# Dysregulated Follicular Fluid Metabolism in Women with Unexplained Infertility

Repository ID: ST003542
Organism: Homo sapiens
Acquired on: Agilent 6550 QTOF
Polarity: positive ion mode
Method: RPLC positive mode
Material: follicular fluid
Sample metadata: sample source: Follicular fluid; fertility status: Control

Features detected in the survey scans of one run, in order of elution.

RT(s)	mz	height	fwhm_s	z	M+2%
1265	352.3348	3.8e2	11	-	-
1266	122.0588	1.1e3	307	-	-
1266	310.7571	6.8e2	67	-	-
1266	181.0815	6.2e2	17	-	-
1266	155.1044	6.1e2	9	-	-
1266	249.0539	3.8e2	17	-	-
1266	382.6891	3.5e2	13	-	-
1267	145.0651	9.6e2	274	-	-
1267	192.0179	6.8e2	32	-	-
1267	182.9836	5.8e2	7	-	-
1267	134.0253	4.4e2	15	-	-
1267	205.0458	3.9e2	16	-	-
1269	148.0396	6.4e2	52	-	-
1269	129.1001	5.4e2	77	-	-
1269	370.7124	4.0e2	26	-	-
1269	170.0212	3.3e2	13	-	-
1272	185.0402	6.2e2	59	-	-
1272	122.0436	5.1e2	19	-	-
1272	166.0491	4.9e2	82	-	-
1272	200.9979	4.5e2	12	-	-
1273	147.0424	1.2e3	31	-	-
1273	238.1063	5.0e2	20	-	-
1273	261.1282	4.7e2	26	-	-
1273	170.9883	4.2e2	8	-	-
1273	139.0156	3.9e2	22	-	-
1273	233.0767	3.8e2	28	-	-
1273	267.0769	3.8e2	19	-	-
1273	106.0841	3.7e2	9	-	-
1273	215.0159	3.3e2	10	-	-
1274	119.0579	1.6e3	65	-	-
1274	102.0347	4.8e2	56	-	-
1274	150.0557	4.6e2	17	-	-
1274	211.0861	3.8e2	18	-	-
1274	174.0289	3.4e2	12	-	-
1274	482.6329	3.4e2	6	-	-
1275	273.1088	5.5e2	13	-	-
1275	129.0530	5.2e2	28	-	-
1275	289.0667	3.9e2	17	-	-
1275	169.1202	3.5e2	19	-	-
1276	142.9790	5.1e2	7	-	-
1276	163.1105	4.6e2	50	-	-
1276	157.9702	4.1e2	33	-	-
1276	175.9737	3.5e2	11	-	-
1276	297.2374	3.4e2	12	-	-
1277	119.5492	4.3e2	12	-	-
1277	125.0400	4.3e2	12	-	-
1277	189.0682	4.1e2	25	-	-
1278	127.1102	4.0e2	31	-	-
1278	151.0358	4.0e2	13	-	-
1278	252.7979	4.0e2	18	-	-
1278	155.1151	3.4e2	6	-	-
1279	239.0297	5.4e2	9	-	-
1279	186.9971	5.0e2	23	-	-
1279	301.9642	4.3e2	46	-	-
1279	263.2340	3.9e2	11	-	-
1279	260.0570	3.6e2	5	-	-
1281	147.0526	9.4e2	23	-	-
1281	120.0889	7.6e2	22	-	-
1281	166.0852	7.5e2	57	-	-
1281	426.6722	5.6e2	107	-	-
1281	241.0084	5.3e2	26	-	-
1281	170.9931	4.1e2	21	-	-
1281	344.9638	4.0e2	13	-	-
1284	125.0585	8.6e2	69	-	-
1284	153.0549	5.3e2	11	-	-
1284	231.0810	5.0e2	17	-	-
1284	205.0832	4.7e2	26	-	-
1284	114.9466	3.6e2	10	-	-
1285	170.0470	5.7e2	31	-	-
1285	374.9772	4.6e2	82	-	-
1285	418.6580	4.4e2	28	-	-
1285	301.1389	4.1e2	18	-	-
1285	208.1318	3.9e2	12	-	-
1285	256.9714	3.8e2	15	-	-
1286	162.0524	9.8e2	60	-	-
1286	125.0945	7.6e2	14	-	-
1286	316.9667	5.9e2	77	-	-
1286	192.9259	5.6e2	9	-	-
1286	182.0779	4.9e2	24	-	-
1286	182.0629	4.5e2	13	-	-
1286	237.1098	4.2e2	29	-	-
1286	270.1194	3.7e2	4	-	-
1287	141.0891	5.1e2	49	-	-
1287	120.0104	4.3e2	6	-	-
1287	245.1022	3.7e2	11	-	-
1287	234.1117	3.4e2	13	-	-
1288	151.0384	6.1e2	24	-	-
1288	231.0507	6.1e2	21	-	-
1288	161.0101	6.0e2	34	-	-
1288	215.0891	5.5e2	24	-	-
1288	161.0573	5.3e2	11	-	-
1288	100.9548	4.2e2	6	-	-
1288	419.1061	4.2e2	39	-	-
1289	108.0442	8.8e2	37	-	-
1289	192.0141	7.6e2	29	-	-
1289	160.0947	5.3e2	77	-	-
1289	437.3410	4.8e2	109	-	-
1289	277.9748	4.8e2	69	-	-
1289	178.9921	3.4e2	11	-	-
1289	372.7341	3.3e2	7	-	-
1289	314.7746	3.3e2	7	-	-
1290	215.0552	4.8e2	30	-	-
1290	213.0158	4.2e2	43	-	-
1291	101.0777	6.8e2	27	-	-
1291	279.2288	5.8e2	17	-	-
1291	169.1205	4.8e2	19	-	-
1291	120.0997	4.5e2	11	-	-
1291	328.0599	4.3e2	56	-	-
1291	211.0193	3.5e2	8	-	-
1293	145.0340	8.8e2	35	-	-
1293	164.0525	7.1e2	28	-	-
1293	360.1470	4.7e2	20	-	-
1293	304.9313	3.6e2	16	-	-
1295	135.0426	2.1e3	32	-	-
1295	100.0359	7.0e2	17	-	-
1295	181.1199	5.3e2	70	-	-
1295	193.0457	4.0e2	25	-	-
1295	417.1277	3.7e2	8	-	-
1295	115.9788	3.4e2	9	-	-
1296	187.0656	1.1e3	9	-	-
1296	191.9179	4.9e2	11	-	-
1296	140.0347	4.6e2	16	-	-
1296	129.9548	3.3e2	5	-	-
1297	149.0678	1.2e3	17	-	-
1297	154.0465	9.7e2	54	-	-
1297	125.0684	7.1e2	24	-	-
1297	362.6970	4.2e2	18	-	-
1297	182.0750	3.5e2	7	-	-
1298	195.1336	7.3e2	22	-	-
1298	204.0542	6.6e2	75	-	-
1298	195.0849	5.5e2	12	-	-
1298	157.9737	5.1e2	23	-	-
1298	134.0256	4.1e2	17	-	-
1298	189.9431	4.1e2	18	-	-
1298	164.9223	3.8e2	15	-	-
1298	309.0298	3.5e2	25	-	-
1299	134.0598	6.1e2	130	-	-
1299	153.0622	5.9e2	31	-	-
1299	155.1066	5.9e2	17	-	-
1299	162.1107	4.7e2	16	-	-
1299	129.9328	4.4e2	23	-	-
1299	263.2344	4.1e2	23	-	-
1299	120.9592	4.0e2	34	-	-
1299	207.0772	3.7e2	13	-	-
1300	147.0447	1.2e3	11	-	-
1300	192.9378	6.2e2	47	-	-
1300	268.1517	5.1e2	23	-	-
1300	136.0446	5.1e2	18	-	-
1300	269.9738	4.5e2	32	-	-
1300	139.9609	4.5e2	12	-	-
1300	142.9777	4.4e2	14	-	-
1300	161.0102	4.3e2	50	-	-
1300	302.8250	3.8e2	22	-	-
1300	125.9635	3.6e2	12	-	-
1300	240.0530	3.6e2	13	-	-
1301	182.0142	4.4e2	25	-	-
1301	135.9671	4.3e2	12	-	-
1301	284.2637	4.2e2	22	-	-
1301	223.0197	3.9e2	8	-	-
1301	225.1096	3.9e2	19	-	-
1302	144.9931	5.3e2	25	-	-
1302	175.0014	4.9e2	30	-	-
1302	258.0409	4.9e2	19	-	-
1302	663.4480	4.8e2	68	-	-
1302	298.0079	3.7e2	11	-	-
1304	115.0741	5.3e2	35	-	-
1304	286.9300	4.2e2	80	-	-
1304	190.0472	3.9e2	16	-	-
1304	267.1177	3.5e2	15	-	-
1304	476.6171	3.4e2	15	-	-
1307	108.0533	7.9e2	18	-	-
1307	142.9592	5.9e2	6	-	-
1307	238.0575	4.4e2	13	-	-
1307	158.0699	4.0e2	12	-	-
1308	257.0573	1.0e3	14	-	-
1308	148.0580	6.2e2	47	-	-
1308	223.1299	6.0e2	21	-	-
1308	215.0796	5.4e2	10	-	-
1308	196.0726	4.3e2	16	-	-
1308	310.9403	4.2e2	49	-	-
1308	100.9551	4.0e2	12	-	-
1308	202.0398	3.9e2	24	-	-
1309	162.0556	7.2e2	17	-	-
1309	192.0158	6.9e2	33	-	-
1309	236.0632	6.1e2	20	-	-
1309	162.1103	5.7e2	9	-	-
1309	202.0439	5.7e2	27	-	-
1309	419.1056	5.3e2	26	-	-
1309	201.0009	5.1e2	44	-	-
1309	161.0376	5.0e2	8	-	-
1309	209.1143	4.5e2	79	-	-
1310	145.0641	7.8e2	14	-	-
1310	199.0874	4.9e2	23	-	-
1310	191.1037	4.2e2	13	-	-
1310	194.8574	3.6e2	24	-	-
1311	149.0647	7.6e2	9	-	-
1311	171.0598	6.6e2	46	-	-
1311	165.0542	6.5e2	34	-	-
1311	206.9840	5.9e2	75	-	-
1311	334.9459	4.6e2	43	-	-
1311	143.9579	4.5e2	19	-	-
1312	181.0826	8.3e2	63	-	-
1312	170.0470	5.9e2	16	-	-
1312	166.0883	5.2e2	6	-	-
1312	342.1360	4.5e2	6	-	-
1312	252.7979	3.7e2	19	-	-
1312	301.1384	3.6e2	19	-	-
1312	269.9158	3.4e2	12	-	-
1312	253.1426	3.3e2	19	-	-
1313	181.9851	4.5e2	32	-	-
1313	211.0826	4.5e2	13	-	-
1314	180.0638	5.0e2	9	-	-
1314	138.9616	4.8e2	67	-	-
1316	118.0644	6.9e2	10	-	-
1316	113.0228	6.9e2	62	-	-
1316	231.0520	5.5e2	33	-	-
1316	208.1318	4.4e2	15	-	-
1316	146.9764	3.9e2	36	-	-
1316	135.9663	3.5e2	9	-	-
1319	185.0403	5.6e2	47	-	-
1319	361.9747	5.4e2	67	-	-
1319	131.9804	5.3e2	31	-	-
1319	149.1298	4.3e2	10	-	-
1319	238.0541	4.2e2	12	-	-
1319	159.1143	3.6e2	36	-	-
1320	133.9737	8.2e2	27	-	-
1320	126.0629	6.2e2	46	-	-
1320	193.0833	4.7e2	15	-	-
1320	285.9235	4.0e2	115	-	-
1320	234.1125	3.6e2	41	-	-
1320	305.2440	3.5e2	12	-	-
1320	223.0921	3.3e2	10	-	-
1321	120.0904	8.3e2	13	-	-
1321	192.9281	6.6e2	16	-	-
1321	362.1772	4.0e2	13	-	-
1321	197.1142	4.0e2	16	-	-
1321	171.9807	3.9e2	19	-	-
1321	189.9435	3.5e2	25	-	-
1322	125.0948	7.8e2	47	-	-
1322	161.0677	5.4e2	37	-	-
1322	187.0246	4.0e2	8	-	-
1322	536.5727	3.7e2	14	-	-
1323	162.0544	7.6e2	12	-	-
1323	393.2863	5.4e2	225	-	-
1323	236.0644	4.2e2	7	-	-
1323	302.8254	4.1e2	11	-	-
1323	171.0999	3.9e2	21	-	-
1323	182.9835	3.8e2	23	-	-
1324	108.0442	9.9e2	23	-	-
1324	207.9466	5.6e2	152	-	-
1324	233.0766	5.4e2	91	-	-
1324	140.0344	4.9e2	20	-	-
1324	133.9846	4.5e2	9	-	-
1324	198.0034	4.5e2	60	-	-
1324	161.0936	3.8e2	13	-	-
1324	205.0831	3.5e2	11	-	-
1325	145.0339	1.1e3	40	-	-
1325	265.0593	4.5e2	39	-	-
1325	209.1510	4.5e2	23	-	-
1325	327.2484	4.0e2	7	-	-
1326	155.1047	5.2e2	16	-	-
1326	241.9534	5.1e2	12	-	-
1326	150.9816	4.8e2	53	-	-
1326	148.0381	4.6e2	19	-	-
1326	136.9290	4.3e2	22	-	-
1326	154.1308	4.2e2	9	-	-
1326	129.0998	4.2e2	55	-	-
1326	237.1096	4.2e2	46	-	-
1326	232.0372	4.1e2	15	-	-
1326	129.9327	3.4e2	18	-	-
1326	663.4481	3.4e2	30	-	-
1328	129.0527	7.2e2	8	-	-
1328	301.1395	4.5e2	13	-	-
1328	211.0192	4.5e2	24	-	-
1328	129.0667	4.4e2	40	-	-
1328	225.1460	3.7e2	33	-	-
1330	137.0368	5.2e2	21	-	-
1330	207.0772	5.1e2	35	-	-
1331	195.1331	6.6e2	24	-	-
1331	142.9786	4.9e2	13	-	-
1331	117.9535	3.4e2	23	-	-
1332	145.0652	7.3e2	17	-	-
1332	154.0443	6.3e2	8	-	-
1332	192.9379	5.9e2	9	-	-
1332	207.1354	4.7e2	66	-	-
1332	360.1472	3.8e2	15	-	-
1332	112.9973	3.4e2	27	-	-
1332	115.0838	3.3e2	8	-	-
1333	114.9468	6.7e2	25	-	-
1333	215.0564	5.2e2	23	-	-
1333	147.1135	4.4e2	23	-	-
1333	125.9638	4.3e2	9	-	-
1333	157.9671	4.0e2	14	-	-
1334	163.0348	1.4e3	26	-	-
1334	149.0629	8.4e2	12	-	-
1334	215.0831	5.4e2	8	-	-
1334	160.0946	4.4e2	10	-	-
1334	166.0507	4.3e2	47	-	-
1334	208.1318	3.7e2	10	-	-
1334	178.0705	3.6e2	17	-	-
1334	146.9486	3.3e2	11	-	-
1335	173.0551	7.5e2	21	-	-
1335	119.5491	4.7e2	10	-	-
1335	215.0145	4.4e2	16	-	-
1335	255.2288	4.3e2	44	-	-
1335	418.6583	4.2e2	21	-	-
1335	154.1315	4.0e2	14	-	-
1336	201.0726	5.6e2	10	-	-
1336	205.0492	5.5e2	8	-	-
1336	132.8999	4.9e2	41	-	-
1336	102.9683	3.7e2	33	-	-
1337	161.0571	7.3e2	40	-	-
1337	145.0678	6.2e2	15	-	-
1337	192.0138	6.0e2	23	-	-
1337	139.0159	5.1e2	50	-	-
1337	211.1304	4.0e2	24	-	-
1339	169.0519	5.4e2	12	-	-
1339	256.9701	5.2e2	53	-	-
1339	297.9967	3.9e2	12	-	-
1342	144.9801	6.1e2	10	-	-
1342	317.2412	5.4e2	127	-	-
1342	240.0819	4.7e2	45	-	-
1343	211.0845	5.3e2	13	-	-
1343	163.1105	4.7e2	10	-	-
1343	236.0648	3.7e2	36	-	-
1343	142.0849	3.4e2	25	-	-
1345	100.0364	7.4e2	45	-	-
1345	155.1050	6.2e2	13	-	-
1345	188.9823	5.5e2	21	-	-
1345	117.0196	4.6e2	15	-	-
1345	145.0994	4.2e2	18	-	-
1345	326.2915	4.1e2	97	-	-
1345	221.0748	3.3e2	18	-	-
1346	135.0425	2.0e3	36	-	-
1346	202.0427	5.8e2	33	-	-
1346	241.0094	4.7e2	42	-	-
1346	151.0479	4.7e2	14	-	-
1346	245.1060	4.6e2	19	-	-
1346	192.9344	4.4e2	12	-	-
1346	253.1432	4.4e2	19	-	-
1346	328.0604	4.2e2	34	-	-
1346	196.0604	3.9e2	29	-	-
1347	120.0877	9.3e2	44	-	-
1347	234.1120	3.5e2	11	-	-
1347	181.9856	3.4e2	16	-	-
1347	171.9818	3.3e2	16	-	-
1348	238.0565	5.3e2	56	-	-
1348	135.9668	4.6e2	17	-	-
1348	143.0821	4.5e2	38	-	-
1348	302.8255	4.0e2	32	-	-
1348	241.9529	3.9e2	34	-	-
1349	187.0010	7.0e2	48	-	-
1349	108.0502	6.6e2	21	-	-
1349	158.0783	6.5e2	14	-	-
1349	126.9654	4.3e2	22	-	-
1349	269.9156	3.8e2	15	-	-
1349	190.0483	3.7e2	9	-	-
1351	146.0592	7.9e2	44	-	-
1351	215.0876	7.6e2	36	-	-
1351	240.0500	5.5e2	39	-	-
1351	249.0550	5.3e2	95	-	-
1351	204.0563	4.9e2	16	-	-
1351	155.1154	4.7e2	8	-	-
1351	361.9745	4.3e2	12	-	-
1351	100.9417	4.0e2	18	-	-
1354	181.0658	7.0e2	10	-	-
1354	195.1335	6.2e2	26	-	-
1354	131.9820	4.6e2	17	-	-
1354	157.9740	4.5e2	28	-	-
1354	174.0310	4.2e2	15	-	-
1355	118.0641	7.8e2	18	-	-
1355	140.0341	5.7e2	9	-	-
1355	190.9410	4.6e2	12	-	-
1355	189.9427	3.7e2	19	-	-
1355	536.5711	3.4e2	19	-	-
1356	147.0438	1.3e3	48	-	-
1356	199.0919	7.3e2	47	-	-
1356	148.0574	6.0e2	8	-	-
1356	193.0838	4.8e2	12	-	-
1356	200.0903	4.4e2	73	-	-
1357	144.9808	5.6e2	5	-	-
1357	139.9608	4.3e2	12	-	-
1357	198.8598	4.0e2	12	-	-
1357	214.9688	3.7e2	10	-	-
1357	191.0708	3.4e2	7	-	-
1358	245.9193	5.8e2	45	-	-
1358	232.9415	4.0e2	16	-	-
1358	302.7430	3.7e2	16	-	-
1359	195.0950	8.2e2	17	-	-
1359	162.1106	4.8e2	43	-	-
1359	223.1296	3.9e2	27	-	-
1359	146.9775	3.3e2	17	-	-
1360	215.0730	7.2e2	11	-	-
1360	225.1077	5.1e2	10	-	-
1360	223.0918	4.5e2	17	-	-
1360	320.8960	4.3e2	19	-	-
1360	370.8795	3.5e2	17	-	-
1361	151.0373	6.2e2	36	-	-
1361	115.0730	4.5e2	21	-	-
1361	209.1143	4.0e2	39	-	-
